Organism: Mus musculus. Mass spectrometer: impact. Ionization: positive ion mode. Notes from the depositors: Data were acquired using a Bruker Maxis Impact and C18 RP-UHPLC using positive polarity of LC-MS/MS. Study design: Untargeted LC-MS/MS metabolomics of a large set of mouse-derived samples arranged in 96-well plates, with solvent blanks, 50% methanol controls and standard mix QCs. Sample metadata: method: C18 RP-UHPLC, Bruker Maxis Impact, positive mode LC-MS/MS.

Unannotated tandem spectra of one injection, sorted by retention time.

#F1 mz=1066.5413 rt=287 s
mz <- c(227.0977, 245.1242, 326.1660, 471.2147, 505.2567, 506.2594, 570.2834, 749.3740, 750.3757, 1066.5433)
intensity <- c(28, 20, 48, 26, 100, 30, 27, 71, 31, 48)

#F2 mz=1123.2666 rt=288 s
mz <- c(260.1558, 340.1535, 342.1758, 455.2564, 601.3234, 602.3259, 603.3292, 638.3362, 1032.5903, 1033.5923)
intensity <- c(8, 10, 8, 12, 100, 29, 8, 10, 17, 9)

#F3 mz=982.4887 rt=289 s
mz <- c(120.0787, 226.1133, 323.1654, 331.1552, 395.2222, 428.2051, 429.2088, 442.2206, 526.2609, 673.3240)
intensity <- c(10, 10, 12, 25, 10, 100, 20, 18, 7, 6)

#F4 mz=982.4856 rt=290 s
mz <- c(120.0785, 226.1141, 296.1536, 323.1638, 331.1560, 395.2208, 428.2062, 429.2081, 442.2215, 526.2587)
intensity <- c(14, 13, 10, 13, 23, 12, 100, 25, 27, 11)

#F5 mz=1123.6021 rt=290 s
mz <- c(147.0726, 260.1556, 340.1544, 342.1757, 455.2572, 601.3239, 602.3262, 638.3409, 1032.5913, 1033.5872)
intensity <- c(8, 9, 12, 10, 14, 100, 33, 10, 17, 8)

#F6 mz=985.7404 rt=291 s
mz <- c(120.0779, 226.1145, 323.1640, 331.1543, 395.2224, 428.2063, 429.2077, 442.2233, 443.2248, 526.2593)
intensity <- c(19, 11, 18, 24, 13, 100, 22, 36, 9, 11)

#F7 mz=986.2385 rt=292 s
mz <- c(120.0782, 226.1140, 323.1647, 331.1548, 345.1698, 395.2194, 428.2054, 429.2107, 442.2222, 443.2186)
intensity <- c(19, 20, 27, 26, 18, 21, 100, 27, 66, 13)

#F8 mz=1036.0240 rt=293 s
mz <- c(120.0796, 187.1409, 226.1156, 323.1645, 331.1567, 410.1967, 428.2054, 429.2098, 526.2568, 640.3564)
intensity <- c(10, 11, 13, 21, 21, 11, 100, 21, 12, 9)

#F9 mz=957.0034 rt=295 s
mz <- c(226.1147, 227.0978, 326.1652, 340.1552, 453.2376, 455.2563, 475.2129, 583.3124, 584.3141, 638.3381)
intensity <- c(31, 71, 44, 69, 32, 36, 89, 100, 32, 39)

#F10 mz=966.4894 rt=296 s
mz <- c(217.1289, 226.1148, 227.0986, 235.1383, 263.1345, 326.1649, 340.1548, 365.2119, 475.2133, 583.3121)
intensity <- c(60, 47, 61, 64, 53, 67, 100, 45, 74, 65)

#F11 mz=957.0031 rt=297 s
mz <- c(226.1147, 227.0982, 326.1651, 340.1559, 453.2391, 455.2562, 475.2137, 583.3129, 584.3158, 638.3406)
intensity <- c(33, 65, 42, 63, 41, 34, 98, 100, 39, 47)

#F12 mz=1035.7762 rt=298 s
mz <- c(120.0778, 323.1650, 392.1864, 395.2221, 410.1964, 428.2068, 491.2500, 640.3550, 641.3591, 673.3256)
intensity <- c(28, 60, 66, 27, 43, 49, 34, 100, 42, 21)

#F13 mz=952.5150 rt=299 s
mz <- c(217.1303, 226.1138, 227.0987, 326.1645, 340.1554, 455.2556, 457.2587, 583.3129, 638.3392, 809.4047)
intensity <- c(40, 57, 99, 45, 71, 59, 100, 96, 50, 40)

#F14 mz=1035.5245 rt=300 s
mz <- c(120.0784, 323.1662, 392.1852, 395.2207, 410.1955, 428.2061, 491.2522, 526.2596, 640.3553, 641.3575)
intensity <- c(28, 53, 71, 20, 37, 24, 34, 19, 100, 32)

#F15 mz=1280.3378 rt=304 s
mz <- c(227.0984, 326.1637, 475.2141, 489.2291, 583.3130, 584.3162, 638.3384, 653.3359, 1032.5892, 1071.5383)
intensity <- c(49, 53, 61, 80, 100, 34, 26, 20, 20, 28)

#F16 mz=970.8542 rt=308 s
mz <- c(183.1459, 211.1392, 219.0755, 231.1648, 292.1253, 339.1968, 344.1205, 410.2336, 441.2991, 656.2946)
intensity <- c(57, 64, 53, 95, 45, 100, 48, 51, 56, 54)

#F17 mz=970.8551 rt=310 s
mz <- c(136.0721, 169.1312, 183.1456, 211.1394, 219.0765, 231.1659, 339.1957, 344.1212, 441.2973, 656.2960)
intensity <- c(48, 52, 56, 51, 53, 100, 94, 46, 54, 42)

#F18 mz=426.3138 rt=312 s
mz <- c(145.0989, 159.1134, 199.1434, 213.1598, 245.1484, 261.1785, 355.2567, 356.2604, 373.2665, 374.2702)
intensity <- c(5, 5, 4, 7, 6, 4, 100, 28, 12, 4)

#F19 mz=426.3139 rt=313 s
mz <- c(159.1142, 199.1440, 213.1593, 227.1754, 245.1488, 337.2459, 355.2569, 356.2600, 373.2675, 411.2120)
intensity <- c(5, 5, 8, 5, 6, 5, 100, 25, 7, 5)

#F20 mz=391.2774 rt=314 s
mz <- c(133.0982, 145.0974, 147.1138, 159.1136, 161.1289, 193.1184, 199.1431, 213.1585, 355.2564, 356.2595)
intensity <- c(17, 16, 26, 27, 18, 12, 13, 39, 100, 27)

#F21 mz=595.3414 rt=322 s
mz <- c(124.0752, 180.0985, 181.1012, 303.1645, 304.1672, 305.1802, 343.1564, 345.1737, 468.2444, 470.2583)
intensity <- c(5, 100, 14, 33, 8, 3, 2, 5, 2, 4)

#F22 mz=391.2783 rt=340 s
mz <- c(145.0989, 149.1296, 199.1452, 201.1613, 213.1597, 215.1730, 309.2514, 310.2562, 337.2492, 355.2548)
intensity <- c(39, 16, 25, 19, 16, 16, 100, 16, 21, 41)

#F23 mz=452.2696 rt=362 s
mz <- c(98.9806, 121.0990, 155.0070, 184.0712, 237.2207, 280.2592, 281.2631, 311.2529, 312.2562, 313.2614)
intensity <- c(3, 2, 3, 3, 6, 16, 3, 100, 21, 3)

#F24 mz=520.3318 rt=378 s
mz <- c(86.0955, 104.1053, 124.9973, 184.0700, 185.0727, 258.1061, 337.2682, 502.3228, 520.3323)
intensity <- c(3, 21, 7, 100, 5, 3, 3, 4, 19)

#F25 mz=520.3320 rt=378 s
mz <- c(86.0948, 104.1049, 124.9971, 184.0699, 185.0749, 258.1051, 337.2683, 502.3211, 520.3320)
intensity <- c(3, 16, 5, 100, 5, 3, 4, 2, 12)

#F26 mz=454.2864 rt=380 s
mz <- c(85.0996, 111.1180, 239.2324, 257.2404, 280.2584, 282.2782, 311.2525, 313.2689, 314.2717, 315.2760)
intensity <- c(7, 4, 5, 9, 4, 7, 15, 100, 27, 3)

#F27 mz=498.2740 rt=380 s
mz <- c(88.0377, 98.9826, 155.0072, 173.0173, 239.2349, 313.2689, 314.2716, 326.2633, 393.2373, 457.2250)
intensity <- c(4, 5, 16, 11, 6, 100, 27, 11, 4, 5)

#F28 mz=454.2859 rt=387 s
mz <- c(98.9829, 155.0064, 239.2332, 282.2742, 283.2769, 313.2687, 314.2717, 315.2744)
intensity <- c(3, 4, 3, 16, 4, 100, 22, 2)

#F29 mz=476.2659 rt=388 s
mz <- c(194.9981, 313.2687, 314.2717, 353.2612, 415.2199, 433.2255, 434.2295, 435.2288, 449.1918, 476.2656)
intensity <- c(12, 33, 8, 7, 11, 100, 23, 6, 10, 7)

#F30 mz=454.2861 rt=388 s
mz <- c(71.0842, 95.0826, 155.0074, 216.0618, 239.2321, 282.2758, 283.2779, 313.2690, 314.2731, 315.2763)
intensity <- c(3, 2, 3, 3, 3, 18, 5, 100, 22, 3)

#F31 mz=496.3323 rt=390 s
mz <- c(86.0953, 104.1054, 124.9976, 184.0703, 185.0732, 258.1056, 313.2675, 478.3214, 496.3319)
intensity <- c(3, 20, 8, 100, 7, 3, 5, 4, 14)

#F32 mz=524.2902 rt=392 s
mz <- c(98.9824, 106.0481, 155.0081, 173.0172, 184.0703, 265.2475, 339.2839, 340.2864, 352.2781, 353.2771)
intensity <- c(6, 5, 14, 10, 40, 8, 100, 29, 15, 6)

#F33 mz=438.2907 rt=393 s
mz <- c(84.0789, 155.0074, 266.2799, 267.2828, 284.2891, 285.2935, 364.2578, 420.2836, 438.2911)
intensity <- c(2, 5, 100, 24, 20, 4, 3, 3, 7)

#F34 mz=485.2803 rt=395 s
mz <- c(85.1001, 95.0847, 98.9821, 109.0989, 155.0072, 173.0173, 239.2323, 313.2689, 314.2722)
intensity <- c(2, 3, 9, 2, 12, 6, 3, 100, 28)

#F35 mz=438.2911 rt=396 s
mz <- c(155.0072, 266.2803, 267.2830, 284.2902, 285.2931, 364.2562, 365.2606, 420.2811, 438.2914)
intensity <- c(7, 100, 20, 22, 5, 6, 2, 4, 9)

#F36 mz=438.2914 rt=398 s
mz <- c(155.0067, 266.2799, 267.2838, 284.2900, 285.2938, 364.2556, 420.2815, 438.2904)
intensity <- c(5, 100, 24, 21, 4, 5, 4, 8)

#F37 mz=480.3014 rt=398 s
mz <- c(109.0992, 121.0997, 135.1142, 216.0596, 265.2487, 308.2890, 309.2937, 339.2837, 340.2869, 341.2881)
intensity <- c(2, 2, 3, 3, 3, 17, 5, 100, 27, 3)

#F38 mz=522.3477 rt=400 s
mz <- c(86.0964, 104.1050, 124.9963, 184.0699, 185.0745, 258.1100, 339.2841, 504.3349, 522.3475)
intensity <- c(3, 20, 5, 100, 8, 3, 4, 4, 20)

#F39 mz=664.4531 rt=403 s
mz <- c(89.0584, 133.0836, 165.0887, 177.1092, 233.1869, 277.2110, 278.2152, 647.4253, 648.4293, 664.4557)
intensity <- c(37, 86, 42, 56, 100, 88, 32, 40, 28, 36)

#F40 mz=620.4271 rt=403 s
mz <- c(133.0825, 233.1856, 277.2125, 393.9664, 415.9659, 455.9808, 475.9863, 477.9821, 539.9967, 558.0060)
intensity <- c(21, 23, 22, 23, 15, 18, 23, 35, 100, 36)

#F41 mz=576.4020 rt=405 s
mz <- c(89.0580, 121.0611, 133.0833, 147.0775, 165.0861, 233.1869, 277.2112, 278.2155, 447.2456, 559.3784)
intensity <- c(45, 42, 67, 43, 34, 100, 84, 31, 32, 41)

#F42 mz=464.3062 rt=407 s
mz <- c(155.0079, 292.2955, 293.2986, 294.3002, 310.3043, 311.3063, 337.1965, 390.2712, 446.2948, 464.3062)
intensity <- c(8, 100, 35, 3, 31, 8, 2, 9, 6, 15)

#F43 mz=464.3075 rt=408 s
mz <- c(98.9832, 155.0071, 292.2956, 293.2986, 310.3043, 311.3095, 355.2090, 390.2686, 446.2961, 464.3084)
intensity <- c(4, 5, 100, 24, 23, 6, 4, 7, 6, 8)

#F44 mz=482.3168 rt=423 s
mz <- c(85.1014, 151.0716, 155.0091, 267.2620, 310.3057, 311.3080, 341.3004, 342.3032)
intensity <- c(2, 2, 6, 2, 14, 6, 100, 28)

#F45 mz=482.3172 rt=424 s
mz <- c(310.3064, 339.2851, 341.3009, 342.3021, 343.3075)
intensity <- c(20, 6, 100, 26, 6)

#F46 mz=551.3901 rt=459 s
mz <- c(130.9998, 149.0100, 197.1174, 206.1212, 243.1406, 319.1921, 337.2008, 338.2038, 374.2546, 374.7550)
intensity <- c(13, 24, 38, 30, 18, 14, 76, 17, 100, 54)

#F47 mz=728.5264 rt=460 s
mz <- c(197.1177, 206.1215, 243.1394, 337.2006, 374.2539, 374.7552, 375.2568, 377.2619, 378.2652)
intensity <- c(5, 5, 4, 5, 53, 28, 9, 100, 16)

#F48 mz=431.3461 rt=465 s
mz <- c(151.0731, 152.0760, 319.1896, 337.2014)
intensity <- c(100, 11, 4, 19)

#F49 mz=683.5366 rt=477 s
mz <- c(231.1397, 350.2547, 350.7560, 351.2566, 353.2628, 354.2652, 355.2683)
intensity <- c(3, 14, 7, 2, 100, 24, 2)

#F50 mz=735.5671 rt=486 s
mz <- c(376.2702, 376.7718, 377.2721, 379.2784, 380.2813, 381.2844)
intensity <- c(11, 6, 2, 100, 25, 3)

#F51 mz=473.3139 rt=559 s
mz <- c(249.0683, 250.0685, 305.1270, 306.1341, 361.1903, 362.1938, 363.1993, 417.2501, 418.2564)
intensity <- c(18, 5, 55, 6, 100, 22, 4, 14, 8)

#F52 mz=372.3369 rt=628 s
mz <- c(177.1251, 217.1570, 218.1625, 232.1863, 233.1897, 234.1932)
intensity <- c(5, 24, 6, 5, 100, 23)

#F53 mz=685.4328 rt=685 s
mz <- c(190.9011, 685.4348)
intensity <- c(4, 100)
